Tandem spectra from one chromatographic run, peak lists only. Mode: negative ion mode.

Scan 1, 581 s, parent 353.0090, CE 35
     Ion m/z      rel_int
    265.0297          100
    309.0195           28
    237.0348           14
    211.9669            7
    183.9713            5
    353.0092            4

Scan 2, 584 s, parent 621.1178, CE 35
     Ion m/z      rel_int
    329.0291          100
    311.0185           68
    301.0341           56
    283.0239           12
    214.0022           11
    285.0396            6
    267.0286            5

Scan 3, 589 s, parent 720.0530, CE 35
     Ion m/z      rel_int
    401.9841          100
    427.9634           56
    355.9794           25
    332.9634           23
    373.9524           20
    383.9737           18
    314.9532           13
    304.9320            9
    375.9671            7
    359.9758            5
    205.9000            5
    414.9550            5
    345.9590            4

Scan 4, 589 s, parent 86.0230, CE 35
     Ion m/z      rel_int
     86.0229          100
     68.8672           22
     53.2820           22

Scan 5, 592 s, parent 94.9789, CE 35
     Ion m/z      rel_int
     76.9684          100
     94.9789           67

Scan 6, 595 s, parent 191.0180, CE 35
     Ion m/z      rel_int
    111.0071          100
     87.0071           49
     85.0279           38
    112.0105            9
    191.0182            7
    129.0175            7

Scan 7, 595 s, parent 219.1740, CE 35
     Ion m/z      rel_int
    219.1741          100
    219.2643            1
    219.2180            1
    219.1394            1
    219.0957            1

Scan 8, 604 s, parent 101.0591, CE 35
     Ion m/z      rel_int
    101.0591          100
     56.9943           86
     60.9915           52
     99.0410            5

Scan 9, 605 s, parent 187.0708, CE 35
     Ion m/z      rel_int
     96.9680          100
     88.0387           62
     78.9575           48
    125.0959           12
    143.0813           10
    187.0715            6
    157.0486            6
    137.1011            6
     70.9413            5
     72.0909            5

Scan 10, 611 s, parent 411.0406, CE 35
     Ion m/z      rel_int
    225.0844          100
    313.0643           79
    154.0470           44
    269.0744           25
    223.0690           17
    291.0827           16
    159.1122           15
    126.0156           15
    207.0739           11
    273.0717           11
    114.0544           11
    211.0685           11
    157.0969           10
    198.0366            8
    237.0477            8
    171.0739            7
    209.0528            6
     86.9682            6
    267.0463            6
     96.9584            6
     88.0387            6
    152.0315            6

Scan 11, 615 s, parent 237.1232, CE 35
     Ion m/z      rel_int
    237.1231          100
    193.1329           18
    166.0528           12
     78.9575            8
    218.9100            3
     94.9789            3
    191.1187            2
     61.0279            2
    124.0416            2
     51.0192            2
     83.9003            2
     54.0137            2

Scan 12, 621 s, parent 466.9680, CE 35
     Ion m/z      rel_int
    369.0037          100
    251.0141           64
    174.9356           37
     96.9583           19
    281.0246           16
    114.9498           12
    439.1475           12
    382.9600           12
    156.9613           11
    167.9768           11
    235.2594           10
     60.9651            9

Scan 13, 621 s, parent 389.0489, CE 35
     Ion m/z      rel_int
     96.9584          100

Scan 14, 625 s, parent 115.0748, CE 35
     Ion m/z      rel_int
     71.0122          100
    115.0748           32
     68.9941           13
     71.0488            8

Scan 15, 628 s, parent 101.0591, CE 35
     Ion m/z      rel_int
    101.0591          100
     56.9943           68
     60.9915           39
     99.0411            5
     73.0280            3

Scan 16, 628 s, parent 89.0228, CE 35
     Ion m/z      rel_int
     89.0228          100
     60.9915            4
     73.0098            3
     71.0123            3
     87.0071            2
     59.0122            2

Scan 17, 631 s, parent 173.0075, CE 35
     Ion m/z      rel_int
     85.0279          100
    129.0176           13
     86.0312            9
    111.0072            8

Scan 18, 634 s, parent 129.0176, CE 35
     Ion m/z      rel_int
     85.0279          100
     58.9923           25
     68.9941           22
     86.0312           14
    129.0173            9

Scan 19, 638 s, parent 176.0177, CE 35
     Ion m/z      rel_int
     87.0346          100
     88.0380           62
     78.9573           31
     86.0311           18
    132.0278           15
    114.0173           13
     96.9583           13
    158.9225            9
    131.0244            7

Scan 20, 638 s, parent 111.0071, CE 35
     Ion m/z      rel_int
    111.0072          100
     67.0174           33
     83.0120            6
     80.0766            4
     51.0479            4

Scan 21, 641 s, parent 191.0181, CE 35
     Ion m/z      rel_int
    111.0071          100
     87.0071           49
     85.0279           30
    112.0105           15
    129.0176            6
    191.0182            6

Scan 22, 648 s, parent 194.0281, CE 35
     Ion m/z      rel_int
    114.0172          100
    113.0138           58
     89.0139           35
     87.0346           30
     88.0105           27
     88.0380           18
     90.0173           13
    194.0280            9
     59.0397            6
    132.0277            6
    115.0207            6
     86.0313            5
    112.0107            5

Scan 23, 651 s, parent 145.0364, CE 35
     Ion m/z      rel_int
     87.0071          100
     85.0276           64
    129.0176           22
     81.0727           21
     70.9845           20

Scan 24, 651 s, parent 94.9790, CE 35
     Ion m/z      rel_int
     76.9684          100
     94.9789           60

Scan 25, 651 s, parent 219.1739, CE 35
     Ion m/z      rel_int
    219.1741          100
    219.1309            1
    219.2666            1
    219.0937            1

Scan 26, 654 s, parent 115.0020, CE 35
     Ion m/z      rel_int
     71.0123          100
     71.0486           21
     68.9941            9
     59.0122            7

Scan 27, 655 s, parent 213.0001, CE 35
     Ion m/z      rel_int
     87.0071          100
     86.9684           29
    126.9995           22
    150.9995           11

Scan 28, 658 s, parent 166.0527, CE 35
     Ion m/z      rel_int
    166.0527          100
     79.9557           35
     68.9942           14
    122.9658            4
     80.9636            3
    140.9764            2
    122.0313            2

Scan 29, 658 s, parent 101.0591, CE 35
     Ion m/z      rel_int
     56.9943          100
    101.0591           74
     60.9916           56
     99.0410            4

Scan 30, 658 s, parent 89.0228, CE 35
     Ion m/z      rel_int
     89.0228          100
     59.0123            3
     71.0122            3
     73.0099            2
     52.0682            1

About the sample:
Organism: Mus musculus
Instrument: Thermo Q Exactive Orbitrap
This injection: health: normal pregnancy (euglycemic); genotype: wild type dam; time: embryonic day 12; treatment: 13C-glucose infusion of dam for 3 hours; material: maternal serum
Project: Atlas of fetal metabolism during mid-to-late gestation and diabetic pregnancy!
